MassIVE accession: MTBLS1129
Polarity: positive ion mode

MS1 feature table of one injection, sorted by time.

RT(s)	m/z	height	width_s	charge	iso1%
5	289.922	5.6e3	3	-	-
5	231.907	6.4e3	3	-	-
5	289.926	6.0e3	4	-	-
6	220.020	7.3e3	8	-	-
9	220.166	5.1e3	10	-	-
9	279.092	7.7e3	2	-	-
9	257.972	7.5e3	3	-	-
10	289.922	5.5e3	3	-	-
11	279.089	7.8e3	3	-	-
12	218.971	5.1e3	14	-	-
13	126.988	5.5e3	6	-	-
14	220.023	7.2e3	2	-	-
14	289.927	6.0e3	5	-	-
14	290.944	9.1e3	4	-	-
14	232.927	7.4e3	4	-	-
15	279.089	8.0e3	3	-	-
15	220.020	7.8e3	3	-	-
15	231.904	7.0e3	10	-	-
16	297.113	1.3e4	2	-	-
16	236.995	5.3e3	2	-	-
16	295.116	2.3e4	2	-	-
16	185.019	6.5e3	2	-	-
17	273.951	1.6e4	4	-	-
18	215.221	5.4e3	2	-	-
18	260.007	3.8e4	2	-	-
18	187.054	3.0e4	2	-	-
18	257.975	2.4e4	2	-	-
18	303.108	1.4e4	1	-	-
18	126.995	1.0e4	1	-	-
18	171.098	1.0e4	2	2	21
18	145.006	9.7e3	2	-	-
18	168.022	8.8e3	2	-	-
18	308.215	5.8e3	2	-	-
18	151.033	3.6e4	2	-	-
18	82.012	3.4e4	2	1	14
18	225.988	2.5e4	2	-	-
18	199.611	2.3e4	2	-	-
18	169.042	2.2e4	1	-	-
18	239.966	2.0e4	2	-	-
18	255.938	2.0e4	1	-	-
18	198.938	1.9e4	2	-	-
18	146.027	1.8e4	2	-	-
18	178.118	1.7e4	2	2	20
18	245.231	1.6e4	2	1	13
18	186.632	1.0e4	2	-	-
18	323.090	9.7e3	2	1	37
18	372.258	9.3e3	2	-	-
18	168.562	8.5e3	1	-	-
18	341.097	8.0e3	2	-	-
18	149.949	7.1e3	2	-	-
18	159.557	6.2e3	2	-	-
18	152.033	6.1e3	2	-	-
18	153.030	5.3e3	2	-	-
18	189.055	5.3e3	1	-	-
18	200.108	5.0e3	1	-	-
19	204.131	2.3e4	1	-	-
19	73.529	7.6e3	2	-	-
19	299.042	5.4e3	1	-	-
19	342.097	5.0e3	1	-	-
19	84.078	2.6e4	1	-	-
19	487.260	6.5e3	1	-	-
19	288.920	3.8e4	1	-	-
19	389.019	2.8e4	1	-	-
19	404.993	2.6e4	1	-	-
19	156.073	2.5e4	2	-	-
19	424.893	1.5e4	1	-	-
19	169.091	1.4e4	1	-	-
19	540.968	1.1e4	1	-	-
19	420.968	1.1e4	1	-	-
19	188.174	6.7e3	2	-	-
19	185.110	5.1e3	2	-	-
20	327.051	3.9e4	1	-	-
20	320.869	3.4e4	1	-	-
20	562.962	3.2e4	2	-	-
20	200.039	2.1e4	2	-	-
20	494.977	2.0e4	2	-	-
20	336.841	1.4e4	1	-	-
20	456.843	1.3e4	1	-	-
20	630.952	1.1e4	1	-	-
20	524.832	8.2e3	2	-	-
20	698.937	8.0e3	1	-	-
20	209.046	7.6e3	1	-	-
20	576.843	7.6e3	1	-	-
20	360.995	7.2e3	2	-	-
20	592.816	6.9e3	1	-	-
20	90.974	6.8e3	2	-	-
20	372.880	6.3e3	1	-	-
20	766.922	5.4e3	2	-	-
20	540.806	5.4e3	1	-	-
20	503.236	5.2e3	2	-	-
20	345.021	5.0e3	1	-	-
20	682.802	4.1e4	1	-	-
20	158.960	4.0e4	2	-	-
20	750.789	3.7e4	1	-	-
20	666.827	3.5e4	1	-	-
20	514.876	3.2e4	1	-	-
20	326.886	2.8e4	1	-	-
20	562.796	2.8e4	1	-	-
20	480.834	2.6e4	1	-	-
20	766.762	2.6e4	1	-	-
20	698.775	2.5e4	1	-	-
20	342.858	2.5e4	1	-	-
20	582.863	2.5e4	1	-	-
20	106.948	2.4e4	1	-	-
20	818.778	2.3e4	1	-	-
20	260.895	2.3e4	1	-	-
20	578.937	2.1e4	1	-	-
20	802.802	1.9e4	1	-	-
20	124.919	1.9e4	1	-	-
20	902.739	1.7e4	1	-	-
20	650.853	1.7e4	1	-	-
20	362.925	1.6e4	1	-	-
20	371.031	1.6e4	2	-	-
20	886.761	1.5e4	1	-	-
20	412.847	1.5e4	1	-	-
20	718.840	1.4e4	1	-	-
20	496.810	1.4e4	1	-	-
20	396.872	1.4e4	1	-	-
20	374.973	1.3e4	1	-	-
20	548.823	1.1e4	1	-	-
20	510.949	1.1e4	1	-	-
20	616.812	1.1e4	1	-	-
20	714.746	1.1e4	1	-	-
20	954.752	1.0e4	1	-	-
20	351.987	9.3e3	1	-	-
20	684.802	7.9e3	1	-	-
20	532.848	7.8e3	1	-	-
20	590.967	7.7e3	1	-	-
20	594.912	7.2e3	1	-	-
20	355.058	6.6e3	2	-	-
20	768.758	6.4e3	1	-	-
20	566.893	6.2e3	1	-	-
20	574.992	5.6e3	1	-	-
20	387.004	1.7e4	1	-	-
20	197.097	1.0e4	2	-	-
20	179.087	7.7e3	2	-	-
20	427.908	5.9e3	1	-	-
21	207.969	3.2e4	1	-	-
21	213.071	1.4e4	1	-	-
21	301.962	9.6e3	1	-	-
21	196.875	2.1e4	2	-	-
21	180.901	2.0e4	1	-	-
21	164.927	1.3e4	1	-	-
21	399.141	8.5e3	2	-	-
21	110.068	2.6e4	1	-	-
21	221.017	2.2e4	2	-	-
21	146.979	2.1e4	1	-	-
21	441.175	1.7e4	2	-	-
21	169.983	1.6e4	1	-	-
21	238.042	1.5e4	2	-	-
21	162.953	1.4e4	2	-	-
21	137.067	1.1e4	2	-	-
21	348.958	1.0e4	1	-	-
21	385.029	9.8e3	1	-	-
21	400.047	8.2e3	2	-	-
21	195.000	5.8e3	2	-	-
21	157.107	5.0e3	2	-	-
22	184.316	3.6e4	1	-	-
22	367.136	2.3e4	1	-	-
22	291.127	2.1e4	1	-	-
22	124.997	2.0e4	2	-	-
22	326.013	1.5e4	1	-	-
22	316.991	9.2e3	3	-	-
22	332.987	9.1e3	4	-	-
22	185.956	8.8e3	2	-	-
22	290.962	8.6e3	2	-	-
22	341.983	8.3e3	2	-	-
22	320.973	7.4e3	2	-	-
22	164.005	7.2e3	2	-	-
22	416.018	6.9e3	2	-	-
22	304.157	6.8e3	2	-	-
22	304.999	6.7e3	3	-	-
22	331.193	6.5e3	2	-	-
22	148.058	3.0e4	2	-	-
22	283.017	2.6e4	2	-	-
22	489.114	2.0e4	1	1	14
22	511.094	1.3e4	2	-	-
22	84.041	1.2e4	2	-	-
22	126.019	1.1e4	1	-	-
22	298.991	9.5e3	3	-	-
22	313.027	8.8e3	2	-	-
22	257.000	8.2e3	2	-	-
22	430.228	6.2e3	2	-	-
22	315.199	6.0e3	3	-	-
22	102.052	5.0e3	1	-	-
22	241.026	9.7e3	2	-	-
22	334.034	6.2e3	2	-	-
22	268.978	6.1e3	3	-	-
22	80.971	5.7e3	2	-	-
22	114.063	2.2e4	2	-	-
22	129.063	8.0e3	2	-	-
22	154.055	4.9e3	2	-	-
23	527.159	3.7e4	2	1	17
23	332.094	3.5e4	2	-	-
23	427.095	3.4e4	2	1	15
23	543.132	1.6e4	2	1	21
23	449.076	1.3e4	2	-	-
23	465.049	1.1e4	2	-	-
23	138.051	9.1e3	2	-	-
23	370.048	7.2e3	2	-	-
23	310.110	5.2e3	2	-	-
23	354.075	5.1e3	1	-	-
23	274.090	2.7e4	3	-	-
23	228.975	1.4e4	3	-	-
23	244.078	1.1e4	2	-	-
23	102.088	9.8e3	1	-	-
23	329.192	7.8e3	2	1	22
23	369.247	7.1e3	2	-	-
23	348.068	2.6e4	2	1	11
23	517.264	2.3e4	1	1	24
23	851.267	1.4e4	2	-	-
23	228.075	1.4e4	2	-	-
23	345.211	1.2e4	2	-	-
23	689.211	1.2e4	2	-	-
23	461.272	1.1e4	1	-	-
23	603.297	9.4e3	1	-	-
23	542.363	8.7e3	2	-	-
23	343.207	8.3e3	1	-	-
23	272.169	8.1e3	2	-	-
23	363.184	8.1e3	2	-	-
23	360.222	7.0e3	1	-	-
23	330.054	6.9e3	2	-	-
23	386.235	6.9e3	2	-	-
23	383.995	6.5e3	2	-	-
23	705.185	6.2e3	2	-	-
23	177.004	6.1e3	9	-	-
23	867.239	6.1e3	1	-	-
23	306.047	6.0e3	2	-	-
24	125.068	4.0e4	2	-	-
24	346.037	3.1e4	2	1	13
24	170.072	2.7e4	2	-	-
24	324.056	2.3e4	2	-	-
24	362.013	1.7e4	2	-	-
24	136.056	1.6e4	3	-	-
24	188.125	1.6e4	1	-	-
24	314.085	1.2e4	2	-	-
24	187.106	1.0e4	2	-	-
24	111.052	9.6e3	2	-	-
24	139.083	9.4e3	2	-	-
24	176.123	8.5e3	2	-	-
24	277.100	8.3e3	2	-	-
24	302.148	7.1e3	2	-	-
24	172.129	7.0e3	2	-	-
24	334.111	6.4e3	2	-	-
24	273.000	5.6e3	1	-	-
24	390.080	5.3e3	2	-	-
24	375.222	5.0e3	2	-	-
24	174.147	1.0e4	2	-	-
24	405.207	9.1e3	2	-	-
24	374.105	7.5e3	2	-	-
24	279.089	7.1e3	8	-	-
24	166.083	5.7e3	2	-	-
24	204.380	2.7e4	2	-	-
24	145.047	2.0e4	2	-	-
24	275.933	5.6e3	3	-	-
25	193.927	9.7e3	9	-	-
25	161.976	8.8e3	8	1	16
26	316.993	1.1e4	5	-	-
26	172.953	5.1e3	2	-	-
26	218.148	7.2e3	11	1	16
26	265.020	2.0e4	8	-	-
26	179.987	5.4e3	9	-	-
27	136.929	2.9e4	9	-	-
27	130.523	7.0e3	9	-	-
27	139.529	5.9e3	8	-	-
27	195.965	2.0e4	9	-	-
27	169.033	1.2e4	5	-	-
27	218.980	1.2e4	6	-	-
28	646.037	6.4e3	7	1	21
28	215.089	5.5e3	5	-	-
28	172.973	6.3e3	3	-	-
28	223.959	6.1e3	10	-	-
30	309.091	6.2e3	5	-	-
30	215.092	6.0e3	4	-	-
30	167.010	5.4e3	7	-	-
30	156.039	9.1e3	7	-	-
30	261.054	5.6e3	4	-	-
30	123.037	5.2e3	6	-	-
31	128.948	1.8e4	8	-	-
31	160.131	1.2e4	3	1	15
31	136.058	9.1e3	3	-	-
31	159.967	7.2e3	5	-	-
31	316.051	4.1e4	1	-	-
31	88.951	3.3e4	2	-	-
31	140.999	2.5e4	2	-	-
31	77.036	1.7e4	1	-	-
31	194.151	1.1e4	5	-	-
31	146.025	5.1e3	4	-	-
32	125.069	3.8e4	2	-	-
32	202.036	1.1e4	2	-	-
32	327.051	5.8e3	4	-	-
32	140.066	5.0e3	3	-	-
32	186.112	1.9e4	2	-	-
32	527.155	6.0e3	2	1	16
33	324.058	3.1e4	2	-	-
33	258.110	9.6e3	3	-	-
33	515.144	9.0e3	1	2	40
33	517.263	7.8e3	2	-	-
33	434.113	6.2e3	3	-	-
33	262.126	1.8e4	2	-	-
33	362.008	1.1e4	4	-	-
33	174.148	8.9e3	2	-	-
33	530.032	6.6e3	2	-	-
33	393.000	6.4e3	3	-	-
33	113.963	3.1e4	186	1	7
33	110.008	2.9e4	9	-	-
33	237.027	2.9e4	2	-	-
33	188.022	2.8e4	3	1	8
33	152.002	2.7e4	2	-	-
33	226.961	2.5e4	3	-	-
33	170.012	2.4e4	3	-	-
33	252.988	2.4e4	2	-	-
33	110.974	2.3e4	2	-	-
33	136.023	1.7e4	2	-	-
33	375.009	1.4e4	2	-	-
33	119.018	1.2e4	1	-	-
33	343.018	9.5e3	2	-	-
33	154.033	7.4e3	2	-	-
33	387.045	7.1e3	2	-	-
33	173.010	6.9e3	2	-	-
34	297.014	3.4e4	2	-	-
34	201.006	2.7e4	2	-	-
34	315.024	1.1e4	2	-	-
34	424.993	7.4e3	2	-	-
34	304.959	7.1e3	3	-	-
34	158.504	5.3e3	3	-	-
34	204.380	2.7e4	2	-	-
34	145.048	2.2e4	2	-	-
34	346.996	1.6e4	2	-	-
34	302.968	8.3e3	3	-	-
34	96.043	9.7e3	2	-	-
35	265.023	2.0e4	6	-	-
35	330.071	2.7e4	3	1	12
35	444.008	1.1e4	3	1	15
35	291.062	5.2e3	3	-	-
35	193.002	1.9e4	3	-	-
35	272.967	1.7e4	3	-	-
35	173.521	1.7e4	3	-	-
35	233.059	1.4e4	3	-	-
35	120.018	7.9e3	3	-	-
35	308.407	6.1e3	2	-	-
36	110.034	3.1e4	2	-	-
36	205.019	2.1e4	3	-	-
36	482.075	1.8e4	2	-	-
36	357.035	1.3e4	2	1	24
36	328.533	1.2e4	2	-	-
36	374.027	1.2e4	2	-	-
36	295.062	1.2e4	3	-	-
36	160.027	1.0e4	3	-	-
36	222.007	9.3e3	4	-	-
36	239.006	6.4e3	3	-	-
36	94.038	5.7e3	3	-	-
36	237.989	2.0e4	3	-	-
36	408.999	9.7e3	2	1	15
36	295.067	9.0e3	3	-	-
36	117.517	8.8e3	3	-	-
36	108.513	7.5e3	3	-	-
36	311.030	6.2e3	3	-	-
38	347.025	8.7e3	3	-	-
38	404.013	8.2e3	4	-	-
38	169.039	6.5e3	4	-	-
38	213.013	4.9e3	4	-	-
38	229.152	9.7e3	4	-	-
38	218.151	6.2e3	4	-	-
39	203.049	5.3e3	7	-	-
39	218.148	5.9e3	3	1	16
40	282.119	3.1e4	3	1	12
40	150.076	1.1e4	3	-	-
40	215.092	7.6e3	14	-	-
40	405.208	1.2e4	3	1	18
40	208.063	6.5e3	3	-	-
40	158.153	1.5e4	4	-	-
40	278.020	5.9e3	3	-	-
40	125.516	5.3e3	4	-	-
41	136.014	2.9e4	2	-	-
41	334.112	1.3e4	5	1	16
41	223.032	8.5e3	5	-	-
41	202.518	7.1e3	4	-	-
41	288.962	6.1e3	2	-	-
41	236.992	4.0e4	4	-	-
41	290.135	3.0e4	4	1	13
41	154.041	2.2e4	3	-	-
41	316.101	1.3e4	4	1	15
41	390.070	1.1e4	4	-	-
41	250.093	8.4e3	5	-	-
41	202.514	6.7e3	5	-	-
41	288.958	5.3e3	4	-	-
41	374.103	1.1e4	4	-	-
41	232.013	6.1e3	4	-	-
41	241.153	5.6e3	4	-	-
41	195.538	5.4e3	4	-	-
42	248.149	2.7e4	7	1	12
43	203.033	5.2e3	2	-	-
43	141.957	3.4e4	77	-	-
43	227.066	7.0e3	5	-	-
44	128.950	2.2e4	202	-	-
45	255.942	5.3e3	8	-	-
45	130.965	1.6e4	84	-	-
45	165.045	6.7e3	11	2	16
45	159.968	1.1e4	77	-	-
